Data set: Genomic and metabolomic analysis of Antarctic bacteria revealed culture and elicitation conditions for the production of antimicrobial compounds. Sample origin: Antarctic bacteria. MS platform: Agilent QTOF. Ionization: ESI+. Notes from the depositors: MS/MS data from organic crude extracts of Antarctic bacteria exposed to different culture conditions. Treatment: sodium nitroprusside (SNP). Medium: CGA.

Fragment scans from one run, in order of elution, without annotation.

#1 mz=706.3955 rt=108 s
strong (>30%): 706.402
weak (<5%): 137.032 152.029 275.293 494.276 503.317 688.368 703.006

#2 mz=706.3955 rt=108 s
strong (>30%): 706.400
weak (<5%): 313.377 321.176 662.369

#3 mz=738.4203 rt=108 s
strong (>30%): 738.423
weak (<5%): 290.096 341.259 418.266 489.330 545.362 607.346 608.366 614.324 617.360 621.374 706.391 707.396 711.428 715.732 720.429

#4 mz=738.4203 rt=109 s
strong (>30%): 621.373 706.396 707.395
medium (5-30%): 191.142 235.134 344.219 354.185 368.211 395.211 418.263 546.315 559.350 603.368 607.374 609.328 618.263 621.293 622.376 623.293 623.384 635.368 636.360 645.359 708.396 708.454 712.417 721.407 738.414

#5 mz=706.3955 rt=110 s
strong (>30%): 706.401
weak (<5%): 404.243 531.315 571.070 621.361 635.335 679.740 703.335

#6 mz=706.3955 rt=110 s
strong (>30%): 706.400
weak (<5%): 86.094 319.171 423.210 434.280 445.250 516.264 550.282 619.399 622.347 635.377 662.373 678.358

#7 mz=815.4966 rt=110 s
strong (>30%): 815.499
medium (5-30%): 86.093 131.122 160.033 187.108 300.169 400.234 418.266 451.220 468.251 503.292 662.898 695.653 705.309 770.381
weak (<5%): 74.074 272.171 300.199 381.263 393.113 408.236 486.270 601.212 662.235 662.381 681.391 698.466 797.490

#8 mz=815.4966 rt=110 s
strong (>30%): 86.094 116.046 158.087 169.092 171.144 187.109 190.046 190.121 213.155 215.096 226.117 255.151 272.197 284.148 300.177 300.196 301.186 354.215 391.064 400.247 417.267 494.338 500.306 515.015 540.318 557.239 568.314 680.395

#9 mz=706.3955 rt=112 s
strong (>30%): 706.397
weak (<5%): 230.101 467.908 573.369 591.367 617.335 621.334 635.359 663.913 703.814

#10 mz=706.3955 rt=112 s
strong (>30%): 706.397
weak (<5%): 181.087 368.216 445.259 451.193 454.254 464.262 528.307 617.339 635.363 637.368 663.957 664.294 664.323 664.385 676.265 676.372 688.400 689.375 692.366

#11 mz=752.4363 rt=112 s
strong (>30%): 752.439
medium (5-30%): 720.411
weak (<5%): 374.198 438.019 554.658 594.305 620.345 621.372 621.397 635.281 635.421 635.630 636.402 649.373 676.370 704.418 720.530 721.018 721.415 722.418 723.422 724.431 736.914 750.748

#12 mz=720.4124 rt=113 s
strong (>30%): 720.417
weak (<5%): 86.096 366.209 435.195 453.231 561.326 636.347 649.362

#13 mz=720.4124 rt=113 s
strong (>30%): 720.415
medium (5-30%): 692.375
weak (<5%): 242.284 253.111 276.169 365.179 409.200 447.186 453.228 467.249 479.241 482.280 490.302 493.255 561.351 591.359 592.300 593.337 605.391 617.352 635.358 649.389 658.385 662.377 676.383 676.412 677.388 702.395

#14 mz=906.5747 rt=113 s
strong (>30%): 906.581
weak (<5%): 682.421 869.616 901.164

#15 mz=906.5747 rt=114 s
strong (>30%): 906.582
weak (<5%): 354.212 389.250 539.348 555.260 566.345 643.395 660.428 683.414 748.424 754.496 779.412 878.574 889.086

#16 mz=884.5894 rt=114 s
strong (>30%): 884.593
weak (<5%): 58.065 72.083 84.084 258.766 359.975 418.338 440.309 445.272 488.314 512.359 528.377 530.343 573.492 594.439 615.447 643.416 672.440 750.436 752.407 757.500 879.601 880.257

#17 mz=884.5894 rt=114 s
strong (>30%): 884.596
weak (<5%): 120.080 171.113 184.089 185.130 253.219 261.162 316.213 341.248 343.178 360.212 360.241 393.019 397.287 440.316 445.269 459.295 464.324 471.304 492.365 516.320 527.338 557.281 666.938 756.505 785.544 868.389 869.243

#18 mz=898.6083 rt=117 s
strong (>30%): 84.069 86.083 101.099 120.080 129.107 172.142 211.212 259.866 544.546 770.854

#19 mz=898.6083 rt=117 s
strong (>30%): 84.069 86.085 129.104 374.353 544.545 672.721
medium (5-30%): 120.080 197.194 227.215 242.233 261.221 284.264 298.284 369.396 397.404 445.429 473.468 487.492 510.543 559.571 601.630 686.735 770.828 785.860 787.871 871.004 871.994 880.984

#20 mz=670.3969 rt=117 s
strong (>30%): 431.389 445.410
medium (5-30%): 101.061 120.078 173.110 187.164 201.159 217.150 231.177 232.177 323.277 327.278 330.288 341.317 344.307 345.935 432.390 441.412 446.407 645.616 652.648 653.645
weak (<5%): 126.128 285.253 345.252 636.694 654.470 654.617

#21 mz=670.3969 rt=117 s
strong (>30%): 231.176 431.388 432.389 445.411
medium (5-30%): 86.083 183.135 187.165 215.178 217.155 226.187 240.205 323.282 324.282 330.286 341.298 344.317 406.231 413.373 417.362 422.394 433.390 436.422 437.418 446.414 447.388 447.415 652.646 653.656

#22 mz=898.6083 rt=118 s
strong (>30%): 174.958 261.218 266.839 342.314 355.377 357.114 366.374 374.345 454.468 473.467 510.532 540.581 544.535 638.717 667.703 814.859

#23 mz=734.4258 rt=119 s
strong (>30%): 243.124 303.286 375.369 433.363 459.280 524.315 528.624 534.422 580.827 664.525 708.568 719.834 721.377

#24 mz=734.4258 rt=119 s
strong (>30%): 133.090 219.161 320.276 343.257 463.434 562.579 605.625 706.682 717.702
medium (5-30%): 124.077 250.147 289.273 338.253 359.282 463.517 515.529 580.431 587.550 631.611 690.364 690.717 694.668 696.630 710.806 721.702 721.767 730.519 730.818

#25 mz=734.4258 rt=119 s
strong (>30%): 89.050 493.436 690.679 706.684
medium (5-30%): 91.041 123.116 133.092 143.146 179.100 245.245 249.129 277.208 349.263 382.303 432.412 467.402 475.428 503.490 517.510 592.518 607.604 649.621 674.675 691.673 710.713 716.682 716.722 717.716

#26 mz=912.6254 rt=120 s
strong (>30%): 86.083 227.245 298.284 326.293 329.323 411.420 445.424 487.507 652.718

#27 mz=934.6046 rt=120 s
strong (>30%): 935.029

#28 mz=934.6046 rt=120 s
strong (>30%): 496.509 907.022 908.014

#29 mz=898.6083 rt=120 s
strong (>30%): 120.077 311.889 478.053 657.681 707.933 881.001 888.297 895.267
medium (5-30%): 654.710 894.142

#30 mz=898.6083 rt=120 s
strong (>30%): 86.083 143.121 149.083 323.710 394.391 445.428 558.583 594.670 599.466 615.660 633.883 671.603 672.723 700.718 771.841 895.445 895.553 896.435
medium (5-30%): 429.226 658.682

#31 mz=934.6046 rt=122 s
strong (>30%): 934.615
weak (<5%): 934.880

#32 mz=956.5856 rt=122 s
strong (>30%): 956.593
weak (<5%): 124.838 175.085 312.960 376.042 436.258 618.428 668.466 791.378 803.491 815.537 816.705 882.173 893.046 900.647 922.596 928.616 939.605 951.433 954.027

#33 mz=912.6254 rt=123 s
strong (>30%): 912.633
weak (<5%): 84.076 204.196 298.202 299.213 318.213 356.267 391.095 459.344 468.344 503.320 521.108 530.359 615.413 666.787 711.453

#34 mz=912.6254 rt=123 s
strong (>30%): 912.626
medium (5-30%): 84.081 129.104 157.141 185.128 242.186 243.184 261.153 295.229 298.219 374.240 411.286 411.304 417.288 439.289 445.284 446.286 487.316 524.369 643.450 652.497 671.447 673.447 686.461 799.546 800.525 827.520 885.629

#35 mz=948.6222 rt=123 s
strong (>30%): 948.630

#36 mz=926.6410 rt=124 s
strong (>30%): 926.646
weak (<5%): 927.072

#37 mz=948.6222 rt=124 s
strong (>30%): 948.627
weak (<5%): 948.843

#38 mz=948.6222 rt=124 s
strong (>30%): 948.628
weak (<5%): 460.312 576.006

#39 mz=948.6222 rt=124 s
strong (>30%): 948.627
weak (<5%): 337.230 476.361 530.182 608.345

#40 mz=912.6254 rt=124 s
strong (>30%): 912.626
weak (<5%): 84.076 86.097 87.102 240.147 242.186 298.204 361.205 454.306 489.331 522.443 765.563 908.070

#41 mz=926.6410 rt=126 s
strong (>30%): 926.648
weak (<5%): 86.094 196.967 214.956 298.203 369.292 402.251 411.286 487.324 608.920 697.774 700.470 779.557 813.544 815.481

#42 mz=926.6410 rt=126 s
strong (>30%): 926.649
weak (<5%): 120.081 143.118 508.375 516.358 526.665 546.292 568.355 651.920 671.457 784.525 785.555 898.638 911.595 921.159 922.276

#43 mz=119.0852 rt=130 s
strong (>30%): 77.038 91.052 119.087
medium (5-30%): 65.038 66.045 78.043 79.051 92.047 93.074 103.054 104.062 117.068
weak (<5%): 91.096

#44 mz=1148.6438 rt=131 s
strong (>30%): 1148.654

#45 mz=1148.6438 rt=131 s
strong (>30%): 1148.654

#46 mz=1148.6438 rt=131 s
strong (>30%): 1148.653
weak (<5%): 1148.994

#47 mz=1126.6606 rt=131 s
strong (>30%): 1126.671
weak (<5%): 215.048

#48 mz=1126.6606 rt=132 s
strong (>30%): 1126.671
weak (<5%): 84.082 86.095 215.044 298.211 484.214 569.300 753.434 1013.592 1098.669 1108.655 1109.659

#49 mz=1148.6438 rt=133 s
strong (>30%): 1148.650
weak (<5%): 635.239 936.590

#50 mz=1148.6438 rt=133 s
strong (>30%): 1148.654
weak (<5%): 201.205 944.087 982.884 1065.880 1109.030 1128.339 1146.613 1146.989

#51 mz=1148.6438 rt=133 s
strong (>30%): 1148.651
weak (<5%): 518.214 694.415 860.466 906.851 922.473 999.606 1007.570 1060.692 1072.700 1121.692
